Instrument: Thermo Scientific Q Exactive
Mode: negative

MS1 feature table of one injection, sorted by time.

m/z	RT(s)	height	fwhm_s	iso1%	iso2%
225.025	469	3.6e5	16	-	-
329.152	469	3.6e5	17	18	27
138.056	469	1.2e5	17	-	-
150.886	469	1.1e5	36	-	-
114.896	469	7.6e4	22	-	-
223.038	469	5.9e4	17	-	-
186.924	469	5.7e4	10	-	-
186.957	469	5.6e4	16	-	-
120.045	469	4.8e4	29	-	-
161.046	469	4.6e4	10	-	-
220.929	469	4.6e4	19	-	-
311.911	469	4.3e4	22	-	-
115.040	470	4.0e5	112	6	16
138.019	470	3.3e5	267	9	-
146.024	470	2.3e5	87	-	-
218.935	470	9.6e4	25	-	-
122.061	470	7.5e4	16	-	-
108.045	470	5.8e4	19	-	-
280.987	470	5.7e4	16	-	-
188.954	470	5.7e4	19	-	-
100.022	470	5.4e4	23	-	-
246.913	470	5.0e4	20	-	-
173.093	470	4.4e4	16	-	-
101.060	472	4.2e5	143	-	-
106.041	472	3.2e5	90	-	-
175.001	472	2.1e5	27	-	-
134.036	472	1.5e5	54	-	-
261.067	472	1.4e5	26	-	-
105.038	472	1.4e5	54	-	-
115.939	472	1.1e5	63	-	-
111.031	472	4.9e4	32	-	-
327.181	472	4.5e4	26	-	-
87.045	473	2.8e5	118	-	-
148.906	473	1.6e5	14	-	-
143.071	473	8.3e4	81	-	-
137.024	473	7.1e4	68	-	-
319.055	473	7.0e4	16	-	-
231.062	473	5.3e4	10	-	-
310.972	473	5.3e4	35	-	-
103.022	473	5.0e4	60	-	-
317.058	473	4.9e4	16	-	-
211.931	473	4.5e4	44	-	-
208.845	473	4.3e4	30	-	-
165.050	473	4.1e4	48	-	-
250.981	475	3.6e5	38	-	-
186.103	475	3.5e5	114	-	-
98.024	475	2.8e5	115	-	-
171.139	475	2.6e5	267	-	-
173.829	475	1.7e5	23	-	-
135.045	475	1.4e5	51	-	-
152.883	475	1.1e5	38	-	-
96.009	475	1.0e5	87	-	-
139.984	475	7.7e4	7	-	-
159.025	475	6.4e4	45	-	-
282.984	475	6.4e4	20	-	-
293.028	475	6.3e4	36	-	-
210.842	475	4.7e4	32	-	-
297.014	475	4.6e4	16	-	-
252.045	475	4.1e4	25	-	-
199.170	476	2.1e5	225	13	-
156.001	476	1.6e5	109	-	-
85.999	476	1.3e5	108	-	-
219.175	476	1.1e5	87	-	-
156.998	476	1.0e5	108	-	-
156.018	476	7.0e4	28	-	-
165.019	476	6.1e4	81	-	-
130.931	476	5.8e4	60	-	-
155.082	476	5.7e4	114	-	-
115.076	478	2.6e5	219	7	-
209.934	478	1.3e5	45	-	-
92.025	478	5.1e4	90	-	-
140.963	478	5.1e4	20	-	-
154.940	478	4.1e4	19	-	-
171.831	481	2.5e5	6	-	-
128.900	481	7.4e4	76	-	-
156.005	481	7.1e4	107	-	-
80.916	481	4.4e4	135	-	-
252.978	482	1.7e5	33	-	-
118.030	482	7.3e4	108	-	-
268.800	482	6.1e4	32	-	-
250.047	482	5.8e4	29	-	-
183.069	482	5.4e4	44	-	-
168.914	482	4.6e4	80	-	-
253.032	482	4.5e4	54	-	-
235.072	483	3.5e5	10	11	-
311.103	483	1.0e5	13	22	-
245.052	483	6.5e4	44	-	-
112.015	483	5.5e4	85	-	-
245.060	485	1.4e5	10	-	-
76.970	486	2.6e5	95	-	-
411.107	486	2.2e5	9	17	29
255.088	486	1.9e5	7	-	-
435.151	486	1.8e5	10	20	-
375.130	486	1.6e5	7	-	-
157.036	488	2.8e5	9	-	-
136.991	489	8.5e4	99	-	-
123.858	492	1.0e5	42	-	-
125.855	492	7.9e4	42	-	-
79.939	492	7.6e4	12	-	-
114.897	492	6.6e4	42	-	-
155.026	492	6.0e4	88	-	-
232.924	497	8.0e4	51	-	-
281.107	497	7.8e4	17	-	-
288.909	497	6.0e4	45	-	-
235.953	498	3.5e5	68	-	-
286.911	498	1.6e5	48	-	-
244.109	498	1.5e5	10	14	-
163.082	498	1.4e5	25	-	-
176.983	498	6.2e4	70	-	-
199.058	498	5.2e4	23	-	-
146.908	501	4.3e5	97	-	-
183.092	501	5.1e4	10	-	-
224.803	502	2.5e5	64	-	-
148.906	502	2.0e5	75	-	-
174.035	507	1.8e5	19	-	-
99.006	507	1.5e5	74	-	-
125.855	507	6.3e4	12	-	-
313.930	507	6.3e4	60	-	-
114.897	507	4.7e4	6	-	-
176.033	508	6.0e4	16	-	-
198.892	508	4.1e4	52	-	-
226.801	510	1.2e5	63	-	-
125.944	510	6.9e4	35	-	-
172.088	511	4.4e4	15	-	-
235.068	513	4.4e4	13	-	-
259.113	514	1.3e5	16	-	-
127.001	514	6.2e4	90	-	-
236.952	519	9.6e4	74	-	-
161.035	519	7.9e4	71	-	-
153.103	520	2.2e5	10	-	-
176.002	520	1.9e5	15	-	-
313.097	520	1.0e5	10	-	-
229.072	520	4.5e4	9	-	-
336.135	523	1.5e5	13	21	-
173.957	524	4.3e4	74	-	-
74.961	526	4.7e4	63	-	-
185.043	526	4.5e4	10	-	-
121.944	527	1.6e5	109	-	-
135.045	527	1.0e5	26	-	-
156.965	529	4.0e4	44	-	-
249.051	530	1.1e5	13	-	-
132.982	532	1.1e5	35	-	-
150.948	532	7.7e4	51	-	-
123.988	532	6.8e4	44	-	-
206.045	532	5.9e4	13	-	-
176.981	532	5.4e4	78	-	-
108.937	532	5.4e4	36	-	-
180.041	532	5.1e4	112	-	-
153.922	532	4.3e4	51	-	-
256.995	532	4.1e4	22	-	-
128.035	533	2.4e5	16	-	-
90.971	533	8.4e4	25	-	-
181.009	534	6.9e4	39	-	-
84.045	534	4.7e4	12	-	-
223.020	534	4.1e4	29	-	-
157.872	536	5.3e4	62	-	-
153.103	537	1.2e5	10	-	-
140.963	537	7.6e4	41	-	-
236.992	537	6.8e4	75	-	-
195.905	537	4.8e4	69	-	-
147.946	539	3.3e5	70	-	-
278.000	539	1.4e5	67	-	-
141.071	539	6.9e4	20	-	-
72.009	539	6.7e4	84	-	-
283.023	539	4.9e4	6	-	-
277.006	539	4.3e4	8	-	-
134.061	539	4.3e4	36	-	-
285.085	540	3.4e5	10	12	-
142.066	540	2.5e5	14	-	-
299.070	540	2.3e5	14	-	-
235.072	540	1.8e5	13	-	-
225.064	540	1.8e5	13	-	-
168.041	540	5.2e4	98	-	-
361.071	540	5.0e4	11	-	-
145.050	540	4.8e4	51	-	-
407.172	542	2.3e5	10	23	-
429.153	542	2.1e5	11	29	-
239.059	542	1.8e5	13	-	-
288.060	542	1.2e5	11	-	-
487.112	542	1.1e5	11	-	-
312.908	542	1.1e5	14	-	-
158.939	542	1.0e5	32	-	-
86.024	542	9.7e4	116	-	-
159.092	542	9.5e4	7	-	-
150.001	542	7.2e4	109	-	-
125.035	542	6.0e4	111	-	-
425.123	542	5.5e4	18	-	-
320.996	542	5.4e4	18	-	-
130.066	542	5.0e4	6	-	-
327.086	542	4.9e4	11	-	-
97.040	542	4.5e4	111	-	-
157.077	542	4.4e4	20	-	-
277.015	542	4.1e4	15	-	-
115.007	542	4.1e4	111	-	-
204.079	543	2.1e5	14	-	-
148.040	543	1.6e5	32	-	-
90.027	543	1.0e5	40	-	-
450.085	543	9.8e4	11	-	-
117.054	543	7.8e4	10	-	-
93.034	543	7.8e4	114	-	-
105.955	543	7.8e4	31	-	-
241.056	543	7.2e4	10	-	-
442.084	543	7.0e4	14	-	-
122.024	543	6.5e4	105	-	-
345.027	543	5.2e4	7	-	-
160.935	543	5.2e4	14	-	-
481.095	543	5.1e4	10	-	-
466.128	543	4.5e4	13	-	-
180.066	543	4.4e4	34	-	-
151.026	543	4.3e4	13	-	-
390.143	544	4.2e5	10	20	-
194.905	544	3.2e5	86	-	-
203.175	544	2.3e5	13	15	-
356.171	544	1.3e5	21	-	-
115.920	544	1.3e5	14	-	-
135.045	544	1.2e5	14	-	-
146.988	544	1.2e5	14	-	-
318.999	544	9.6e4	13	-	-
398.123	544	9.0e4	13	-	-
284.095	544	7.3e4	15	-	-
210.040	544	6.4e4	22	-	-
448.101	544	5.9e4	14	-	-
314.905	544	5.7e4	14	-	-
88.997	544	5.5e4	39	-	-
157.006	544	5.4e4	23	-	-
406.108	544	4.8e4	10	-	-
88.040	544	4.2e4	30	-	-
173.118	544	4.0e4	25	-	-
200.048	546	3.1e5	13	11	27
203.868	546	1.8e5	25	-	-
427.118	546	1.5e5	17	-	-
334.152	546	1.4e5	13	-	-
338.036	546	1.2e5	15	-	-
227.201	546	1.1e5	114	-	-
202.988	546	1.0e5	7	-	-
117.928	546	9.7e4	47	-	-
158.061	546	8.7e4	37	-	-
571.186	546	7.5e4	8	-	-
391.124	546	7.0e4	11	-	-
99.020	546	6.2e4	112	-	-
327.181	546	5.1e4	17	-	-
126.056	546	4.8e4	27	-	-
447.086	546	4.8e4	7	-	-
261.059	546	4.8e4	17	-	-
452.083	546	4.6e4	14	-	-
253.004	546	4.6e4	7	-	-
250.144	546	4.4e4	24	-	-
616.214	546	4.2e4	7	-	-
119.050	547	4.0e5	15	-	-
221.800	547	3.9e5	15	-	-
109.040	547	3.2e5	89	-	-
118.066	547	2.8e5	17	-	-
204.064	547	2.7e5	23	-	-
302.106	547	2.4e5	13	15	-
306.083	547	1.9e5	27	-	-
146.061	547	1.5e5	18	-	-
262.048	547	1.2e5	17	-	-
330.918	547	1.1e5	13	-	-
99.926	547	9.4e4	23	-	-
348.139	547	8.1e4	11	-	-
411.140	547	8.1e4	18	-	-
403.073	547	7.6e4	13	-	-
538.192	547	6.7e4	10	-	-
153.067	547	6.2e4	48	-	-
342.028	547	5.9e4	15	-	-
577.203	547	5.0e4	8	-	-
227.793	547	4.8e4	11	-	-
227.004	547	4.7e4	86	-	-
258.920	547	4.4e4	14	-	-
171.066	547	4.3e4	10	-	-
207.865	547	4.2e4	22	-	-
185.081	547	4.1e4	23	-	-
223.798	549	2.9e5	15	-	-
143.107	549	2.8e5	326	-	-
216.830	549	2.1e5	20	-	-
129.092	549	1.7e5	140	-	-
205.867	549	1.7e5	24	-	-
249.049	549	1.5e5	17	-	-
340.033	549	1.3e5	21	-	-
445.091	549	1.1e5	11	-	-
217.835	549	9.7e4	94	-	-
532.175	549	8.4e4	13	-	-
185.118	549	5.3e4	21	-	-
409.090	549	5.2e4	10	-	-
192.030	549	5.0e4	20	-	-
183.102	549	4.8e4	35	-	-
157.872	549	4.5e4	8	-	-
188.905	549	4.4e4	91	-	-
165.142	550	3.3e5	17	-	-
385.108	550	1.3e5	20	30	-
164.101	550	1.0e5	15	-	-
286.067	550	8.0e4	20	-	-
213.186	550	7.5e4	67	-	-
273.972	550	5.8e4	18	-	-
367.106	550	5.6e4	13	-	-
165.055	550	4.8e4	27	-	-
130.051	550	4.7e4	20	-	-
238.877	550	4.6e4	14	-	-
162.019	550	4.4e4	41	-	-
171.019	550	4.3e4	20	-	-
387.096	550	4.1e4	8	-	-
165.006	551	2.4e5	15	-	-
103.956	551	1.6e5	123	-	-
433.134	551	4.7e4	17	-	-
157.050	551	4.1e4	95	-	-
102.056	553	1.8e5	115	-	-
187.107	553	4.4e4	108	-	-
163.063	553	4.3e4	24	-	-
172.142	553	4.2e4	24	-	-
124.984	554	4.6e5	11	-	-
267.094	554	3.6e5	10	-	-
189.070	554	3.5e5	10	-	-
106.041	554	2.0e5	24	-	-
280.050	554	1.5e5	28	-	-
123.945	554	1.1e5	23	-	-
216.051	554	1.1e5	10	-	-
204.098	554	8.0e4	11	-	-
164.035	554	7.3e4	27	-	-
298.016	554	7.2e4	17	-	-
262.022	554	5.7e4	15	-	-
240.075	554	5.1e4	8	-	-
218.006	556	2.6e5	41	-	-
201.124	556	1.6e5	10	-	-
112.985	556	1.5e5	107	-	-
238.039	556	1.3e5	20	-	-
256.005	556	8.6e4	28	-	-
248.054	556	8.5e4	46	-	-
164.103	556	5.7e4	20	-	-
88.040	557	1.9e5	4	-	-
140.964	557	7.7e4	8	-	-
190.051	557	6.6e4	13	-	-
207.077	558	5.8e4	18	-	-
236.879	558	5.4e4	24	-	-
166.014	558	4.8e4	115	-	-
248.973	560	5.5e4	89	-	-
193.910	560	5.3e4	14	-	-
276.061	561	3.4e5	11	10	36
321.080	561	1.2e5	20	-	-
240.085	561	9.0e4	11	-	-
405.164	561	6.5e4	8	-	-
364.123	561	5.9e4	11	-	-
362.053	561	5.6e4	13	-	-
147.085	561	5.3e4	20	-	-
223.019	561	5.2e4	17	-	-
216.900	561	4.6e4	46	-	-
416.197	561	4.5e4	7	-	-
300.106	563	3.0e5	10	10	-
303.080	563	3.0e5	9	-	-
318.028	563	2.1e5	10	-	-
445.199	563	1.9e5	9	-	-
459.195	563	1.0e5	7	-	-
346.015	563	9.1e4	9	-	-
141.070	563	8.7e4	35	-	-
388.183	563	8.5e4	11	-	-
71.013	563	6.8e4	111	-	-
143.021	563	6.8e4	27	-	-
217.104	563	6.4e4	24	-	-
376.092	563	6.2e4	11	-	-
316.071	563	5.7e4	9	-	-
392.068	563	5.7e4	11	-	-
298.043	563	5.3e4	13	-	-
282.096	563	4.6e4	11	-	-
194.955	563	4.5e4	17	-	-
400.054	563	4.5e4	15	-	-
437.504	563	4.3e4	6	-	-
346.022	563	4.1e4	8	-	-
334.020	563	4.0e4	13	-	-
105.989	564	4.2e5	107	-	-
218.006	564	3.5e5	20	21	-
221.104	564	8.8e4	23	-	-
299.006	564	6.9e4	13	-	-
165.019	565	4.8e4	25	-	-
123.988	565	4.7e4	14	-	-
242.151	567	9.4e4	10	-	-
219.007	567	7.8e4	7	-	-
155.026	567	6.4e4	10	-	-
99.045	567	4.5e4	27	-	-
181.073	568	2.8e5	11	-	-
393.134	568	7.8e4	7	-	-
163.040	568	5.5e4	39	-	-
512.285	568	5.1e4	15	-	-
96.922	568	4.5e4	7	-	-
128.900	568	4.1e4	21	-	-
317.147	570	2.0e5	13	-	-
295.166	570	1.3e5	8	-	-
242.078	570	8.4e4	8	-	-
138.860	570	8.1e4	18	-	-
113.035	570	7.5e4	115	-	-
351.123	570	5.8e4	8	-	-
377.156	570	4.4e4	11	-	-
157.087	571	1.2e5	263	-	-
264.031	571	1.1e5	18	-	-
171.831	571	1.0e5	13	-	-
221.154	571	9.9e4	25	-	-
162.056	571	8.7e4	49	-	-
131.071	571	6.3e4	58	-	-
194.045	573	3.6e5	10	-	-
169.833	573	2.1e5	14	-	-
382.116	573	1.7e5	7	-	-
377.122	573	1.5e5	12	-	-
